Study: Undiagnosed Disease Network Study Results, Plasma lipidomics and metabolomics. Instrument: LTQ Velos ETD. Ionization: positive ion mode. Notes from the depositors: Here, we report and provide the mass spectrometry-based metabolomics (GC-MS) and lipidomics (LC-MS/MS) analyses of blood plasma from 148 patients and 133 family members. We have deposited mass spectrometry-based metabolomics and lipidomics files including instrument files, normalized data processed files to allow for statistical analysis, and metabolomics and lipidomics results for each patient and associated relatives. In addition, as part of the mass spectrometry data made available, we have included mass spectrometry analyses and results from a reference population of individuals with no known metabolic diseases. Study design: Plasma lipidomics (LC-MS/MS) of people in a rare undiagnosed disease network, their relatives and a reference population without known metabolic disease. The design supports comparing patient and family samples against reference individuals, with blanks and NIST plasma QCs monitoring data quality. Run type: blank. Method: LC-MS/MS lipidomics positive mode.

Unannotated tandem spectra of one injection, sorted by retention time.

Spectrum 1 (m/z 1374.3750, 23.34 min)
-----
103.0947:81
123.0575:84
142.0713:88
179.2132:76
220.9488:91
227.9562:81
361.9298:88
394.1706:96
520.8516:89
587.5058:98
694.9012:100
699.3412:100
761.7269:90
923.2791:88
1159.0040:95
1225.9882:95
1333.2401:94
-----

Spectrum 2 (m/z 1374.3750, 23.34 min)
-----
324.8768:34
342.9235:32
505.1414:28
1238.7971:29
1338.2437:48
1339.1918:100
1356.8524:44
-----

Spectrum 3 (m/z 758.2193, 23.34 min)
-----
147.0654:21
149.0447:63
167.0551:6
184.0731:5
207.0320:12
209.0118:2
221.0841:51
223.0640:4
225.0427:30
239.0949:13
266.9988:8
281.0508:100
285.0093:14
295.1022:2
299.0612:62
324.9865:2
326.9652:14
341.0173:73
344.9758:18
355.0696:37
359.0282:49
400.9841:7
415.0365:45
429.0879:11
460.9514:3
475.0041:6
503.1086:2
-----

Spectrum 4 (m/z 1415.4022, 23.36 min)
-----
371.0773:51
474.4576:63
563.9380:25
579.0475:11
582.8596:25
617.6182:19
655.7799:11
711.8737:25
754.5449:44
790.5066:31
827.9191:32
852.7793:22
878.4280:28
914.6250:15
921.8612:16
982.9148:17
984.6398:25
989.7128:35
1030.2644:12
1037.7698:32
1078.7069:50
1087.6024:16
1088.7279:65
1187.7751:31
1189.2659:12
1326.0625:58
1342.1205:15
1351.5245:36
1353.2769:13
1354.3159:28
1356.9766:86
1357.6311:21
1361.4038:28
1372.0510:11
1379.6448:100
1398.8163:31
-----

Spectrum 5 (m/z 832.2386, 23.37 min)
-----
147.0654:11
149.0447:29
167.0552:3
207.0321:6
221.0842:49
225.0427:16
239.0948:14
266.9986:11
281.0509:50
285.0094:19
295.1024:2
299.0613:30
326.9655:7
341.0172:25
344.9760:8
355.0695:100
359.0282:18
400.9841:13
415.0363:25
418.9942:4
429.0879:7
460.9524:2
489.0565:3
-----

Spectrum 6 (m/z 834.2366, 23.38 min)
-----
147.0654:19
149.0446:53
207.0319:9
221.0841:74
222.0848:17
223.0803:17
225.0427:26
226.0426:6
239.0945:21
266.9987:16
281.0508:69
282.0511:24
283.0482:24
285.0094:25
286.0103:8
287.0066:9
299.0612:40
300.0615:15
301.0584:17
326.9641:8
341.0169:29
342.0181:15
343.0149:19
344.9756:7
355.0695:100
356.0700:51
357.0672:75
359.0282:19
360.0281:10
361.0255:10
400.9838:12
401.9844:7
402.9811:12
415.0362:22
416.0363:14
417.0342:25
-----

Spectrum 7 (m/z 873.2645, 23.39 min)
-----
307.3391:10
309.2785:49
329.8197:13
335.3278:11
352.1827:25
424.1847:17
441.3373:23
461.3513:21
497.3757:8
501.5955:6
538.4302:10
561.5571:11
583.6871:7
602.4455:12
697.7580:9
726.7192:12
727.6920:10
729.0074:11
737.2070:6
743.2104:14
772.8512:13
780.0258:20
787.9988:11
796.7273:10
798.6763:36
811.3932:43
812.7994:100
826.6970:6
827.7414:6
837.9832:7
838.7578:16
842.5839:17
854.1598:13
854.8737:65
855.8612:61
856.5710:9
-----

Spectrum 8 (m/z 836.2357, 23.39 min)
-----
147.0656:17
149.0447:51
151.0415:16
221.0842:53
222.0849:23
223.0806:31
225.0429:18
226.0434:9
227.0393:12
239.0949:14
241.0915:9
266.9988:11
281.0509:39
282.0514:25
283.0482:42
284.0486:11
285.0092:17
286.0100:9
287.0064:18
299.0613:26
300.0621:16
301.0590:29
341.0168:15
342.0182:13
343.0148:26
344.0153:10
355.0696:55
356.0703:45
357.0673:100
358.0676:37
359.0636:24
361.0257:17
402.9815:15
417.0347:26
418.0350:12
419.0324:11
-----

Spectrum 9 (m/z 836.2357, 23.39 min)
-----
221.0251:5
222.0180:4
266.9645:7
267.9193:4
269.0124:8
270.9888:3
280.9684:19
281.9890:11
282.9774:21
284.0206:6
284.9805:6
286.9806:3
298.8603:3
301.0772:4
340.9774:4
341.9446:3
342.9703:5
354.9873:51
355.9981:52
356.9905:100
358.0016:39
359.0647:30
416.9588:4
428.9750:4
430.0176:5
430.9818:15
432.0358:7
433.0965:8
503.0908:3
504.0114:5
505.0123:15
506.0233:9
507.0052:10
579.0344:4
581.0719:4
819.0770:6
-----

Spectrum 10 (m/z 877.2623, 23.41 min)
-----
194.0900:10
198.9859:47
239.0214:12
297.1589:12
337.1068:12
407.3398:22
564.7578:14
574.8488:26
577.4879:17
589.7297:5
603.5833:10
605.3917:47
611.5854:19
750.0898:17
765.8494:23
774.4662:24
790.5320:8
791.5295:6
813.3782:30
816.7571:31
817.6895:16
820.7891:30
833.8238:6
839.4727:8
840.5948:27
841.7160:5
845.5169:28
848.4651:7
858.6912:9
859.5897:100
867.0663:20
-----

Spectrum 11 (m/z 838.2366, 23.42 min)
-----
221.1209:4
223.0199:5
267.0279:6
268.0374:5
268.9729:11
270.0813:6
270.9701:6
281.0628:12
282.0898:12
283.0170:24
284.0412:12
285.0190:14
285.9811:4
286.9451:6
301.0746:3
343.0154:7
355.0536:25
356.0834:39
357.0449:100
358.0558:75
359.0329:80
360.0312:22
361.0129:11
419.0262:4
431.0319:10
432.0522:10
433.0425:12
434.0899:6
435.0715:4
505.0729:7
506.0565:8
507.0389:19
508.0472:10
509.0758:9
581.0988:5
821.0482:10
-----

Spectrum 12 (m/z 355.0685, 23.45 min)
-----
266.9245:100
268.8978:10
284.9275:30
338.9668:7
-----
